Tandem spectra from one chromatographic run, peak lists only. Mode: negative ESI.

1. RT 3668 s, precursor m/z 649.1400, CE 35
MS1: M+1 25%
605.274[100]
630.383[9]
631.208[4]

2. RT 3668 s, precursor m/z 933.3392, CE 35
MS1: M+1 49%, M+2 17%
890.518[100]
889.865[17]

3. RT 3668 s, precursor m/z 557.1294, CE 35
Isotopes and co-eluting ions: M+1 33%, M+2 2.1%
514.212[100]
513.090[7]
472.123[5]

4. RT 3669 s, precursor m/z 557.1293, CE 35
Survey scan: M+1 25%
513.135[100]
471.228[4]

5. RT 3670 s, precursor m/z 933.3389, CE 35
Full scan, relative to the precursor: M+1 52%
889.358[100]

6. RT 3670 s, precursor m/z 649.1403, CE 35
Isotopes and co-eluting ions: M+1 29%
605.215[100]
501.145[3]
631.369[3]

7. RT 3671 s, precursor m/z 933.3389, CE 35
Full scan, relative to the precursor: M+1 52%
890.447[100]
917.070[4]
664.190[4]

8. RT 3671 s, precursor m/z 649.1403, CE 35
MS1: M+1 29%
606.415[100]
605.738[27]
442.316[24]
631.516[18]
587.371[12]
632.277[10]
465.418[8]
603.471[6]
614.233[6]
471.320[6]
431.452[5]
505.121[5]
612.522[4]
537.390[4]
499.447[4]
260.004[4]
495.446[3]
399.417[3]
323.348[3]

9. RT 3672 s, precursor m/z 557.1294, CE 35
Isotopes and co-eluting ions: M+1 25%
513.143[100]
471.277[3]

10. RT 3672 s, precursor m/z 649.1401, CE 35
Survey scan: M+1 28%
605.234[100]
631.515[5]
630.408[4]

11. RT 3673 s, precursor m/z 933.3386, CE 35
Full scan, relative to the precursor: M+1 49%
889.440[100]

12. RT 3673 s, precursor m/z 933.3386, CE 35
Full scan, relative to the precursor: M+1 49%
890.383[100]
889.353[10]
788.224[5]
916.298[4]
915.683[3]

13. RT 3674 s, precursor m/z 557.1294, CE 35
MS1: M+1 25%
514.177[100]
512.954[9]
472.256[3]

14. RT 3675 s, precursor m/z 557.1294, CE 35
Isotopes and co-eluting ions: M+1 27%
513.157[100]

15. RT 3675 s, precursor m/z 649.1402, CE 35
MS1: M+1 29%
605.307[100]
505.115[4]
603.841[4]
631.330[4]
630.370[4]

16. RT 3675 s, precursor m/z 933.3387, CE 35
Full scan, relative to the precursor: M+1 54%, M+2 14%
889.339[100]

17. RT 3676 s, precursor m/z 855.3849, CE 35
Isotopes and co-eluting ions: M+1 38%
811.358[100]
823.428[12]
471.091[11]
780.342[9]
808.687[8]
832.153[8]
269.161[7]
837.534[6]
802.005[5]
443.344[5]
418.278[4]
587.367[4]
765.586[4]
750.595[3]
836.391[3]
835.302[3]
536.510[3]
563.241[3]
669.129[3]

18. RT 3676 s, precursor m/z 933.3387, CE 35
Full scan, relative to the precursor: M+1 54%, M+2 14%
890.424[100]
915.826[3]

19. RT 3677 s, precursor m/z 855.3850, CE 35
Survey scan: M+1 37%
811.385[100]
563.211[10]
837.674[9]
748.382[7]
705.951[5]
487.074[5]
812.174[4]
605.312[4]
674.528[4]
647.097[4]
383.231[4]

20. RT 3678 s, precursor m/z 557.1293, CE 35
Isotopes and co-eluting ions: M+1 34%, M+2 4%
513.166[100]

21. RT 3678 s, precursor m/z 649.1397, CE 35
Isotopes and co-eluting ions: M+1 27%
605.234[100]
631.335[7]
587.698[4]
626.782[3]
630.241[3]

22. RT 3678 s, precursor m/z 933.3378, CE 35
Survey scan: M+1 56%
889.474[100]

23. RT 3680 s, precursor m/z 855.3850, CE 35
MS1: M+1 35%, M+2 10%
811.349[100]
563.358[15]
823.449[11]
837.306[10]
766.892[7]
809.388[6]
831.260[5]
839.085[5]
545.450[4]
834.597[4]
585.523[4]
711.449[4]
477.364[3]

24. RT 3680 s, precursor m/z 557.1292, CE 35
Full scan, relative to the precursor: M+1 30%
513.161[100]

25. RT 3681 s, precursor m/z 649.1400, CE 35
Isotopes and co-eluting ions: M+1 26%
605.273[100]
630.519[8]
631.242[5]
502.263[4]
617.383[3]

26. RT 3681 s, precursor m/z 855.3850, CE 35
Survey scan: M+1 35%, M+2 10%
812.382[100]
838.272[44]
544.745[15]
793.573[12]
818.799[12]
677.481[11]
283.264[9]
546.686[9]
807.829[8]
710.495[8]
625.434[7]
679.068[7]
775.201[6]
719.374[5]
454.393[5]
562.940[5]
539.949[5]
297.250[5]
284.057[5]
738.483[5]
722.029[5]
679.935[4]
525.101[4]
795.737[4]
532.486[4]
524.348[3]
403.292[3]

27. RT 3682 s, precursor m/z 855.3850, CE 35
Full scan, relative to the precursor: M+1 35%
811.461[100]
809.387[14]
557.308[6]
823.305[5]
794.269[4]
837.061[4]
563.079[4]
494.118[3]
471.307[3]

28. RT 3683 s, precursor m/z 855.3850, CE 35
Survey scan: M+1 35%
812.339[100]
838.446[12]
526.024[10]
471.652[8]
646.488[7]
559.280[7]
306.304[6]
563.405[6]
364.228[5]
652.854[5]
808.592[5]
269.186[4]
631.168[4]
795.841[4]
613.550[4]
710.344[4]
522.220[3]
820.384[3]
816.702[3]
256.219[3]

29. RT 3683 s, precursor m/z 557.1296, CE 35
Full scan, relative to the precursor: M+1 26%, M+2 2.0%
513.168[100]
471.212[4]

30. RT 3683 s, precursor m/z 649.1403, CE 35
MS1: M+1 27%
605.179[100]
630.397[11]
631.345[8]
587.455[7]
299.192[5]
603.328[4]
502.155[3]

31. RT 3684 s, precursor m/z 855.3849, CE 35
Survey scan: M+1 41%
811.331[100]
837.401[11]
711.453[8]
563.226[6]
637.351[5]
808.779[5]
827.826[3]

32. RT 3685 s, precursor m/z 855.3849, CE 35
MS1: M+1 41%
812.552[100]
811.866[75]
793.482[58]
810.489[28]
780.020[19]
564.441[17]
306.031[17]
837.474[15]
838.440[15]
539.809[13]
588.228[12]
523.317[11]
827.227[9]
702.142[8]
841.224[7]
499.556[7]
269.117[7]
809.115[7]
672.241[7]
786.711[6]
824.725[6]
820.444[6]
795.345[6]
649.262[6]
775.865[5]
657.442[5]
698.387[5]
526.090[5]
268.317[5]
439.147[5]
571.247[5]
695.413[5]
788.753[4]
483.754[4]
667.344[3]
421.429[3]

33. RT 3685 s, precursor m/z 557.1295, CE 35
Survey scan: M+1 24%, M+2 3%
513.147[100]
471.171[4]

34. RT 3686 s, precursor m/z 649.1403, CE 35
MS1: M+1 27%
605.293[100]
631.380[10]
630.265[7]
503.589[3]

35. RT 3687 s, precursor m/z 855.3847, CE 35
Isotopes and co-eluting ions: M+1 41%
811.359[100]
563.054[19]
809.532[13]
751.413[8]
837.640[7]
410.340[6]
545.303[6]
791.322[5]
813.730[4]
773.041[4]
307.048[3]
417.227[3]

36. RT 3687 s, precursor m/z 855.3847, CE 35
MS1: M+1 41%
812.375[100]
793.505[39]
837.558[29]
811.496[20]
749.752[15]
675.356[14]
550.401[14]
807.099[9]
823.449[8]
792.401[8]
641.407[8]
794.941[7]
809.646[7]
564.078[7]
834.362[7]
525.247[7]
355.169[6]
594.888[6]
751.057[5]
339.241[4]
731.484[4]
562.659[4]
838.764[4]
280.279[4]
545.131[3]
571.261[3]

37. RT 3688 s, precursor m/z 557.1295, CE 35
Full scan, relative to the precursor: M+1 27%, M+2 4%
513.182[100]

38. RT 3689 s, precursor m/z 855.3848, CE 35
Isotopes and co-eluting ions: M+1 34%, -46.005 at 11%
811.338[100]
825.553[15]
836.255[13]
808.446[12]
809.418[12]
837.387[11]
693.469[10]
478.790[9]
699.288[9]
583.540[8]
838.148[8]
709.426[8]
819.957[8]
640.984[8]
268.845[7]
834.624[7]
751.489[7]
823.590[6]
624.566[6]
692.390[6]
495.185[6]
585.471[5]
513.338[5]
617.547[5]
779.326[4]
781.757[4]
563.307[4]
769.270[4]
824.649[4]
465.367[4]
691.397[3]
594.390[3]
577.376[3]
763.376[3]
417.319[3]

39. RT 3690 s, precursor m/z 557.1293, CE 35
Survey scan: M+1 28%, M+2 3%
513.192[100]
349.239[5]
471.214[4]

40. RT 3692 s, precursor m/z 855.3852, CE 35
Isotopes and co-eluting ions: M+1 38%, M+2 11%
811.462[100]
545.042[44]
837.713[36]
571.517[28]
837.083[27]
767.319[21]
632.885[21]
826.376[15]
808.532[15]
570.550[14]
306.009[12]
775.110[11]
749.300[10]
646.884[10]
269.013[10]
810.516[10]
691.014[10]
693.846[9]
427.472[8]
501.275[7]
656.650[7]
525.397[7]
809.327[6]
796.273[6]
765.324[6]
759.276[5]
563.277[5]
731.334[5]
835.521[4]
820.486[4]
583.476[4]
644.762[4]
769.541[4]
643.764[4]
333.184[3]
581.528[3]

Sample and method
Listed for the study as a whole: Petroselinum crispum, blank sample
Mass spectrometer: LTQ-FT (Thermo Fisher Scientific)
Sample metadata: organism: Petroselinum crispum; tissue: shoot; treatment: cultivation shelf grown; cultivar: Paramount
Data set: LC-MS analysis of parsley
Repository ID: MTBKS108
